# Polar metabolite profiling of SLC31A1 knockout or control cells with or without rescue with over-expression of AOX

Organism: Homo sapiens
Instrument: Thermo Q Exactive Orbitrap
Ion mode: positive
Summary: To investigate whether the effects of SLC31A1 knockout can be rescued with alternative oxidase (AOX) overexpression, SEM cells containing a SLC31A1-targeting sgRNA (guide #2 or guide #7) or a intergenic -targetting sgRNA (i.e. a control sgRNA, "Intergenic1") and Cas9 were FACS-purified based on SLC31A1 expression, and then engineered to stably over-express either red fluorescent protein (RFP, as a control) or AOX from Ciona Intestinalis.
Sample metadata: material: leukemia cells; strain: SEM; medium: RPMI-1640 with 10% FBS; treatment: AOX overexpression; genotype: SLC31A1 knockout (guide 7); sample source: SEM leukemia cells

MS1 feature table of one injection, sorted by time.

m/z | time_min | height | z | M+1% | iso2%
179.082 | 6.98 | 6.1e4 | - | - | -
333.081 | 6.98 | 5.9e4 | - | - | -
426.123 | 6.98 | 5.8e4 | - | - | -
303.071 | 6.98 | 5.1e4 | - | - | -
140.126 | 6.98 | 4.9e4 | - | - | -
355.063 | 6.98 | 4.7e4 | - | - | -
181.061 | 6.98 | 4.5e4 | - | - | -
170.045 | 6.98 | 4.0e4 | - | - | -
160.133 | 7.00 | 2.5e5 | - | - | -
325.063 | 7.00 | 1.0e5 | - | - | -
461.358 | 7.00 | 9.6e4 | - | - | -
315.118 | 7.00 | 7.8e4 | - | - | -
442.098 | 7.00 | 7.4e4 | - | - | -
417.064 | 7.00 | 6.7e4 | - | - | -
291.082 | 7.00 | 6.0e4 | - | - | -
162.009 | 7.00 | 5.7e4 | - | - | -
344.057 | 7.00 | 5.6e4 | - | - | -
462.091 | 7.00 | 5.5e4 | - | - | -
341.097 | 7.00 | 4.8e4 | - | - | -
159.113 | 7.00 | 4.8e4 | - | - | -
175.090 | 7.00 | 4.7e4 | - | - | -
259.045 | 7.00 | 4.5e4 | - | - | -
156.102 | 7.03 | 3.0e5 | - | - | -
116.103 | 7.03 | 3.0e5 | - | - | -
167.154 | 7.03 | 1.9e5 | - | - | -
71.068 | 7.03 | 1.7e5 | - | - | -
432.148 | 7.03 | 8.2e4 | - | - | -
327.070 | 7.03 | 8.0e4 | - | - | -
444.378 | 7.03 | 7.6e4 | - | - | -
487.107 | 7.03 | 7.2e4 | - | - | -
510.144 | 7.03 | 7.1e4 | - | - | -
582.145 | 7.03 | 6.9e4 | - | - | -
343.063 | 7.03 | 6.3e4 | - | - | -
124.024 | 7.03 | 5.8e4 | - | - | -
357.044 | 7.03 | 5.4e4 | - | - | -
256.081 | 7.03 | 4.4e4 | - | - | -
115.039 | 7.05 | 3.8e5 | 1 | 12 | -
485.070 | 7.05 | 1.1e5 | - | - | -
130.086 | 7.05 | 1.0e5 | - | - | -
404.117 | 7.05 | 8.4e4 | - | - | -
136.039 | 7.05 | 5.7e4 | - | - | -
329.047 | 7.05 | 5.3e4 | - | - | -
367.061 | 7.05 | 4.8e4 | - | - | -
125.090 | 7.05 | 4.8e4 | - | - | -
297.068 | 7.08 | 1.4e5 | - | - | -
101.060 | 7.08 | 1.3e5 | - | - | -
219.019 | 7.08 | 1.3e5 | - | - | -
420.148 | 7.08 | 8.1e4 | - | - | -
121.087 | 7.08 | 7.2e4 | - | - | -
127.050 | 7.08 | 7.1e4 | - | - | -
221.017 | 7.08 | 6.8e4 | - | - | -
480.115 | 7.08 | 6.4e4 | - | - | -
434.127 | 7.08 | 6.4e4 | - | - | -
482.112 | 7.08 | 6.1e4 | - | - | -
228.232 | 7.08 | 5.2e4 | - | - | -
383.148 | 7.08 | 3.9e4 | - | - | -
490.154 | 7.10 | 1.2e5 | - | - | -
648.191 | 7.10 | 1.1e5 | - | - | -
578.150 | 7.10 | 6.8e4 | - | - | -
177.160 | 7.10 | 6.5e4 | - | - | -
323.079 | 7.10 | 6.4e4 | - | - | -
179.034 | 7.10 | 6.4e4 | - | - | -
231.189 | 7.10 | 5.9e4 | - | - | -
413.082 | 7.10 | 5.7e4 | - | - | -
349.037 | 7.10 | 5.3e4 | - | - | -
264.072 | 7.10 | 4.8e4 | - | - | -
393.101 | 7.10 | 4.7e4 | - | - | -
129.102 | 7.13 | 2.7e5 | - | - | -
176.092 | 7.13 | 1.8e5 | - | - | -
154.050 | 7.13 | 1.3e5 | - | - | -
158.092 | 7.13 | 1.1e5 | - | - | -
478.154 | 7.13 | 7.9e4 | - | - | -
274.079 | 7.13 | 7.6e4 | - | - | -
457.303 | 7.13 | 5.4e4 | - | - | -
191.034 | 7.13 | 5.3e4 | - | - | -
150.027 | 7.13 | 4.8e4 | - | - | -
463.088 | 7.15 | 2.0e5 | - | - | -
296.130 | 7.15 | 1.4e5 | - | - | -
173.044 | 7.15 | 1.3e5 | - | - | -
310.175 | 7.15 | 1.0e5 | - | - | -
130.123 | 7.15 | 9.2e4 | - | - | -
244.093 | 7.15 | 8.5e4 | - | - | -
554.113 | 7.15 | 7.0e4 | - | - | -
143.154 | 7.15 | 6.2e4 | - | - | -
412.144 | 7.15 | 6.2e4 | - | - | -
146.117 | 7.15 | 5.7e4 | - | - | -
331.063 | 7.15 | 5.2e4 | - | - | -
80.049 | 7.15 | 4.9e4 | - | - | -
288.107 | 7.15 | 4.9e4 | - | - | -
73.028 | 7.15 | 4.4e4 | - | - | -
127.039 | 7.15 | 4.4e4 | - | - | -
788.609 | 7.15 | 4.4e4 | - | - | -
486.107 | 7.15 | 4.1e4 | - | - | -
190.107 | 7.17 | 3.0e5 | - | - | -
116.038 | 7.17 | 2.8e5 | - | - | -
209.044 | 7.17 | 2.3e5 | - | - | -
555.110 | 7.17 | 2.3e5 | - | - | -
389.030 | 7.17 | 1.1e5 | - | - | -
160.097 | 7.17 | 8.6e4 | - | - | -
326.084 | 7.17 | 8.0e4 | - | - | -
